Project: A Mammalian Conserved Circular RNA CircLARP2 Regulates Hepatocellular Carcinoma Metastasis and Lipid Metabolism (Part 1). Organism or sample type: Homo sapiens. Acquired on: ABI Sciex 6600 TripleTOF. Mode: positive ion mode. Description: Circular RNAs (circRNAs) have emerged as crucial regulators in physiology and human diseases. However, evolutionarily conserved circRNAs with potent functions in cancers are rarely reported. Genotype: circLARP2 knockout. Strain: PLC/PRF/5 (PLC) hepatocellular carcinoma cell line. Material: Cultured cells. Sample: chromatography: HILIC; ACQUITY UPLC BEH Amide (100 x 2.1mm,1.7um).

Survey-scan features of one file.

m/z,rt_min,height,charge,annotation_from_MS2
475.297,0.39,5.0e4,1,
663.453,0.45,3.4e6,1,
607.390,0.45,4.3e5,1,
801.549,0.45,1.1e5,1,
680.478,0.45,1.0e5,1,
536.161,0.45,8.9e4,1,
551.324,0.45,6.7e4,1,
463.444,0.45,6.4e4,1,
391.285,0.45,6.0e4,-,
647.455,0.45,5.3e4,1,
586.434,0.45,4.1e4,1,
684.200,0.45,3.8e4,-,
610.181,0.45,3.4e4,-,
685.201,0.45,3.0e4,-,
685.433,0.45,2.6e4,-,
686.198,0.45,2.3e4,1,
611.181,0.45,2.3e4,-,
219.174,0.46,7.7e5,1,
473.316,0.46,1.3e5,1,
391.280,0.46,6.9e4,-,
637.299,0.46,3.7e4,1,
417.254,0.46,2.1e4,-,
149.023,0.47,2.1e5,1,
205.086,0.47,1.4e5,1,
279.158,0.47,7.1e4,1,
195.101,0.47,5.5e4,-,
358.977,0.47,2.6e4,-,
708.511,0.47,2.3e4,-,
301.141,0.47,2.2e4,-,
512.499,0.49,8.0e4,1,
540.534,0.49,7.6e4,1,
568.561,0.49,4.2e4,1,C36H74NO3+
376.259,0.50,1.6e6,1,
393.284,0.50,2.7e5,1,
244.191,0.50,2.6e5,1,C13H26NO3+
398.239,0.50,1.7e5,1,
321.315,0.50,1.5e5,1,
209.154,0.50,7.9e4,-,
366.370,0.50,5.6e4,-,
227.165,0.50,5.1e4,-,
312.325,0.50,3.6e4,-,
303.302,0.50,3.2e4,-,
675.675,0.50,2.9e4,-,
619.610,0.50,2.6e4,-,
338.341,0.51,5.3e6,1,
282.278,0.51,4.3e6,1,
228.195,0.51,5.1e5,1,C13H26NO2+
226.179,0.51,4.1e5,1,C13H24NO2+
284.292,0.51,3.6e5,1,
485.286,0.51,2.2e5,1,
310.308,0.51,1.6e5,1,
265.251,0.51,1.1e5,1,
209.152,0.51,9.6e4,-,
211.168,0.51,9.4e4,-,
208.168,0.51,8.6e4,-,
354.332,0.51,7.8e4,-,
191.141,0.51,7.6e4,1,
193.157,0.51,6.3e4,1,
198.184,0.51,6.0e4,-,
175.147,0.51,6.0e4,1,
163.147,0.51,4.1e4,-,
181.157,0.51,3.1e4,-,
502.312,0.51,3.1e4,-,
414.215,0.51,2.7e4,-,
250.177,0.51,2.6e4,-,
133.100,0.51,2.3e4,-,
236.161,0.51,2.3e4,-,
281.409,0.51,2.0e4,-,
341.304,0.52,8.6e5,1,
280.263,0.52,4.3e5,1,C18H34NO+
256.263,0.52,3.5e5,1,
359.312,0.52,1.8e5,1,MG 18:0; C21H42O4 [M+H]+
331.284,0.52,9.0e4,1,
267.269,0.52,8.6e4,-,
263.235,0.52,6.8e4,-,C18H31O+
172.132,0.52,6.2e4,-,
155.106,0.52,5.6e4,-,
109.100,0.52,4.3e4,-,
188.128,0.52,3.7e4,-,
353.323,0.52,3.5e4,-,
247.240,0.52,3.5e4,-,
170.116,0.52,3.3e4,-,
334.309,0.52,2.8e4,-,
245.227,0.52,2.6e4,-,
142.123,0.52,2.4e4,-,
249.256,0.52,2.3e4,-,
153.089,0.52,2.3e4,-,
313.273,0.53,4.4e5,1,
336.324,0.53,3.0e5,1,
355.284,0.53,3.0e5,-,
296.257,0.53,1.7e5,1,C18H34NO2+
352.318,0.53,5.7e4,-,
298.270,0.53,5.6e4,-,
319.298,0.53,5.1e4,1,
231.085,0.53,4.8e4,-,
328.317,0.53,4.4e4,-,
373.293,0.53,3.3e4,-,
173.080,0.53,3.0e4,1,
200.199,0.53,2.7e4,-,
355.061,0.54,2.8e5,-,
